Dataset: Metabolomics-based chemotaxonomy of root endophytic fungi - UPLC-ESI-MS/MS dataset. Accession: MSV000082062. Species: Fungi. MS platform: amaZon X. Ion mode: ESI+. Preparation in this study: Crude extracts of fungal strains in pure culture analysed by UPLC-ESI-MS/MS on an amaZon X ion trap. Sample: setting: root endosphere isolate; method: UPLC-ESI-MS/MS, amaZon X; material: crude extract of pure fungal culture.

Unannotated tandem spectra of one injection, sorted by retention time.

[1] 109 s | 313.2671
[103.051,177]; [106.991,62]; [109.104,650]; [113.144,159]; [117.069,521]; [123.088,875]; [164.924,58]; [165.119,135]; [172.209,436]; [173.116,397]; [183.945,239]; [194.924,45]; [201.990,171]; [219.147,107]; [221.241,303]; [244.989,85]; [251.021,184]; [252.021,172]; [257.131,1000]; [274.990,226]; [295.845,91]; [296.272,291]

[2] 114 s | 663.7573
[333.948,26]; [336.136,39]; [490.743,22]; [495.134,205]; [496.113,165]; [513.303,34]; [534.397,33]; [551.228,1000]; [551.925,48]; [552.291,267]; [565.334,36]; [583.365,28]; [598.340,43]; [601.898,33]; [607.290,908]; [608.240,242]; [608.400,65]; [628.897,39]; [644.335,44]; [645.055,47]; [646.301,22]; [662.022,28]

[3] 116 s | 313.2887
[103.022,199]; [109.092,845]; [116.990,338]; [123.038,681]; [124.146,172]; [125.020,117]; [131.011,27]; [172.205,31]; [213.924,30]; [223.896,84]; [239.147,177]; [239.866,325]; [240.126,177]; [253.240,135]; [257.048,1000]; [275.052,88]; [275.899,214]; [279.054,183]; [295.053,151]; [296.023,403]; [296.271,445]

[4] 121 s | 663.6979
[262.834,26]; [332.958,28]; [334.147,36]; [336.084,42]; [364.022,31]; [495.133,352]; [496.123,138]; [496.321,71]; [551.178,1000]; [551.360,98]; [551.533,23]; [551.845,39]; [552.199,432]; [606.864,110]; [607.269,831]; [607.539,86]; [608.351,260]; [613.866,36]; [628.371,48]; [645.272,36]; [645.627,27]; [646.824,32]

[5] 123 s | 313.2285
[111.133,831]; [121.023,1000]; [127.083,198]; [137.010,497]; [138.932,133]; [172.116,238]; [206.866,271]; [209.053,334]; [224.892,105]; [239.943,153]; [240.150,447]; [254.178,578]; [255.048,93]; [257.115,492]; [258.147,652]; [275.053,485]; [307.740,339]

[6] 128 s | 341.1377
[109.068,453]; [111.084,617]; [122.929,335]; [137.178,594]; [172.208,327]; [199.928,1000]; [207.112,82]; [223.053,994]; [229.176,216]; [254.090,214]; [265.052,149]; [280.928,571]; [284.942,514]; [285.181,157]; [309.773,181]; [311.329,72]; [311.864,169]; [319.801,593]; [321.053,345]; [321.928,575]; [324.115,447]; [328.833,145]

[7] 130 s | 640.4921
[196.063,553]; [305.127,1000]; [310.015,987]; [343.958,297]; [362.022,403]; [372.054,313]; [381.944,458]; [403.001,329]; [424.972,664]; [447.084,247]; [488.303,262]; [527.126,295]; [533.836,289]; [537.260,343]; [551.522,281]; [564.866,485]; [565.557,312]; [575.960,330]; [581.679,423]; [594.432,331]; [603.227,384]; [618.072,309]

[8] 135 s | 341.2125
[103.084,316]; [111.114,448]; [121.104,65]; [134.959,794]; [190.928,673]; [209.954,100]; [226.897,388]; [249.303,622]; [285.053,1000]; [285.354,167]; [297.084,361]; [303.897,574]; [304.305,148]; [311.115,403]; [322.053,935]

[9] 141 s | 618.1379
[282.959,191]; [347.834,189]; [365.935,204]; [377.895,282]; [395.830,1000]; [398.834,254]; [446.933,334]; [449.148,220]; [460.084,262]; [510.013,563]; [524.185,318]; [552.897,200]; [557.899,219]; [564.093,263]; [570.003,245]; [580.095,310]; [581.052,264]; [587.026,377]; [598.056,218]; [599.761,303]; [600.165,389]; [600.964,204]

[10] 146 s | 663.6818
[266.966,24]; [417.897,21]; [424.733,29]; [495.185,213]; [496.199,155]; [530.086,22]; [544.959,29]; [550.834,30]; [551.215,801]; [552.160,234]; [552.392,33]; [596.226,40]; [599.289,32]; [607.315,1000]; [607.953,33]; [608.329,288]; [616.639,50]; [626.195,24]; [626.897,34]; [633.303,37]; [643.266,64]; [645.119,23]

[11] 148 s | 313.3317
[103.052,106]; [109.105,335]; [121.084,276]; [123.022,403]; [138.950,680]; [154.958,171]; [195.897,277]; [199.011,239]; [217.084,966]; [236.986,68]; [238.851,628]; [240.077,773]; [257.118,1000]; [294.177,190]; [296.049,909]; [296.290,115]

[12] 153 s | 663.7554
[269.053,32]; [406.491,25]; [433.832,23]; [472.185,34]; [474.865,24]; [495.129,204]; [496.144,191]; [541.803,29]; [551.213,599]; [552.141,280]; [586.491,27]; [599.206,25]; [607.332,1000]; [608.260,156]; [608.414,37]; [614.999,33]; [616.678,39]; [630.835,32]; [634.006,29]; [643.798,27]; [645.772,25]; [654.803,33]

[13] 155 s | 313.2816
[113.076,207]; [169.986,50]; [172.018,178]; [184.003,529]; [198.954,452]; [214.991,329]; [226.923,44]; [238.991,254]; [239.736,562]; [240.091,856]; [257.043,1000]; [258.052,149]; [283.136,34]; [285.959,187]; [293.866,295]; [294.991,796]; [296.231,198]

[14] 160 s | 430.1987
[191.116,236]; [231.053,135]; [309.976,1000]; [311.025,240]; [313.113,296]; [328.928,270]; [340.928,136]; [367.035,331]; [379.072,134]; [380.970,160]; [383.841,160]; [384.063,240]; [386.147,199]; [395.481,241]; [400.693,332]; [401.897,138]; [402.170,194]; [403.770,230]; [404.702,167]; [412.079,512]; [413.054,161]; [421.178,185]

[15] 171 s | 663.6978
[345.961,37]; [347.918,38]; [439.022,39]; [464.866,143]; [482.178,74]; [495.199,300]; [496.138,164]; [549.220,48]; [551.182,904]; [551.296,122]; [551.861,53]; [552.203,339]; [561.119,44]; [569.045,59]; [585.554,65]; [606.402,45]; [607.305,1000]; [608.391,171]; [617.303,49]; [622.993,46]; [628.168,54]; [644.108,38]

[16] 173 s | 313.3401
[109.084,761]; [122.928,379]; [157.020,265]; [164.865,317]; [176.928,729]; [184.115,224]; [201.051,233]; [223.022,455]; [237.080,79]; [239.084,225]; [257.221,686]; [257.959,293]; [268.055,599]; [278.729,39]; [296.122,1000]; [296.343,402]

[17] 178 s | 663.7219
[261.990,34]; [267.740,33]; [369.803,35]; [394.959,34]; [495.135,554]; [496.213,264]; [520.118,35]; [546.977,43]; [549.289,54]; [551.208,621]; [551.558,98]; [552.148,293]; [552.333,59]; [586.724,39]; [592.092,44]; [607.344,1000]; [608.297,216]; [617.071,44]; [631.303,41]; [634.016,63]; [645.131,43]; [645.585,58]

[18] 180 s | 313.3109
[102.959,740]; [109.105,1000]; [137.044,42]; [147.955,85]; [153.054,806]; [159.053,338]; [163.053,233]; [181.980,62]; [212.928,600]; [217.855,48]; [228.053,712]; [240.053,342]; [258.021,302]; [294.985,149]; [295.987,76]; [298.895,376]

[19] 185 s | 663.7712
[324.665,44]; [336.037,38]; [449.178,33]; [452.026,85]; [463.181,35]; [495.131,265]; [496.029,133]; [496.201,33]; [515.959,34]; [519.616,43]; [549.254,48]; [551.217,655]; [552.303,153]; [589.208,32]; [607.363,1000]; [608.239,264]; [608.408,54]; [617.094,81]; [628.149,40]; [635.397,36]; [645.180,37]; [662.226,37]

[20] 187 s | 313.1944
[103.053,224]; [139.053,150]; [184.028,1000]; [184.866,208]; [185.803,141]; [187.021,222]; [230.928,533]; [237.121,269]; [240.053,269]; [254.979,252]; [257.053,269]; [258.110,53]; [265.898,477]; [266.197,77]; [296.201,119]; [297.147,159]

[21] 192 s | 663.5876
[335.084,53]; [335.962,54]; [366.930,61]; [495.102,291]; [495.969,60]; [510.986,52]; [528.772,44]; [543.929,36]; [551.239,899]; [551.836,41]; [552.224,451]; [552.743,89]; [589.034,37]; [607.318,1000]; [608.292,212]; [608.459,46]; [614.989,52]; [616.779,39]; [617.994,36]; [621.522,37]; [639.741,61]; [643.901,58]

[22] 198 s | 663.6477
[282.837,38]; [291.002,56]; [334.011,44]; [336.033,44]; [448.961,36]; [451.889,34]; [495.132,312]; [496.199,142]; [549.145,59]; [550.893,49]; [551.218,747]; [552.262,258]; [586.147,47]; [590.335,60]; [598.185,49]; [599.402,29]; [599.982,43]; [607.323,1000]; [608.328,209]; [611.866,32]; [631.772,32]; [637.367,45]

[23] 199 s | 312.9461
[109.120,625]; [128.897,218]; [133.022,251]; [137.086,332]; [145.118,309]; [145.977,245]; [175.022,421]; [177.021,194]; [184.210,316]; [187.902,1000]; [188.030,229]; [239.111,205]; [240.178,225]; [254.928,579]; [256.928,327]; [270.022,214]; [280.022,451]; [283.053,248]; [292.928,234]; [293.959,299]; [295.022,350]; [296.240,248]

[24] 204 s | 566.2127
[237.006,455]; [283.071,777]; [316.805,484]; [354.881,826]; [360.709,431]; [467.889,1000]; [474.085,517]; [488.966,397]; [490.915,396]; [492.153,537]; [502.111,603]; [503.222,780]; [506.428,372]; [510.958,400]; [533.997,794]; [536.044,904]; [537.140,915]; [546.053,395]; [547.082,792]; [548.071,550]; [549.083,615]; [554.897,395]

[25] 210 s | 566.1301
[235.830,826]; [266.959,547]; [270.025,398]; [272.123,404]; [301.096,366]; [309.928,601]; [323.053,398]; [355.865,492]; [399.022,793]; [442.428,450]; [476.740,384]; [488.757,452]; [500.991,491]; [503.154,1000]; [504.022,506]; [505.022,579]; [510.152,658]; [528.089,460]; [529.076,442]; [530.866,541]; [547.210,844]; [548.057,511]

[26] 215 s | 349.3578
[120.990,340]; [133.019,225]; [156.051,172]; [234.866,253]; [235.866,281]; [301.893,57]; [304.178,453]; [312.249,937]; [317.803,769]; [319.988,458]; [321.834,728]; [329.053,524]; [330.897,430]; [331.960,1000]; [337.079,133]; [347.366,331]

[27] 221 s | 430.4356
[141.056,143]; [164.964,133]; [192.981,182]; [195.052,200]; [195.959,138]; [206.978,190]; [208.998,196]; [211.952,170]; [218.918,243]; [234.016,1000]; [235.017,139]; [267.070,710]; [310.006,423]; [311.082,205]; [354.136,228]; [368.092,232]; [384.074,234]; [398.062,508]; [399.190,227]; [405.323,172]; [406.835,158]; [412.144,628]

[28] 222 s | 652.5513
[243.990,984]; [322.652,100]; [409.082,111]; [439.987,1000]; [440.151,187]; [440.813,109]; [504.207,79]; [519.866,85]; [548.053,128]; [576.192,108]; [576.972,108]; [577.410,141]; [588.944,127]; [594.868,126]; [604.107,116]; [606.020,162]; [617.363,124]; [620.179,109]; [633.412,89]; [634.192,222]; [634.866,85]; [635.091,149]

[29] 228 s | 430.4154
[150.991,379]; [213.010,297]; [227.990,362]; [256.245,378]; [299.855,755]; [309.975,909]; [337.712,355]; [365.990,319]; [369.147,312]; [369.766,479]; [375.210,430]; [384.008,403]; [384.953,458]; [388.116,442]; [393.866,390]; [401.147,639]; [401.935,805]; [407.809,323]; [412.073,876]; [412.775,773]; [413.112,1000]; [428.147,716]

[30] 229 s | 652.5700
[309.679,876]; [319.866,599]; [491.835,500]; [533.115,689]; [537.178,619]; [557.010,780]; [559.236,750]; [564.179,592]; [567.897,635]; [577.022,847]; [578.213,487]; [580.210,693]; [604.265,996]; [604.802,567]; [606.098,726]; [608.959,1000]; [626.459,530]; [627.992,735]; [630.055,561]; [633.114,501]; [633.741,460]; [642.463,603]
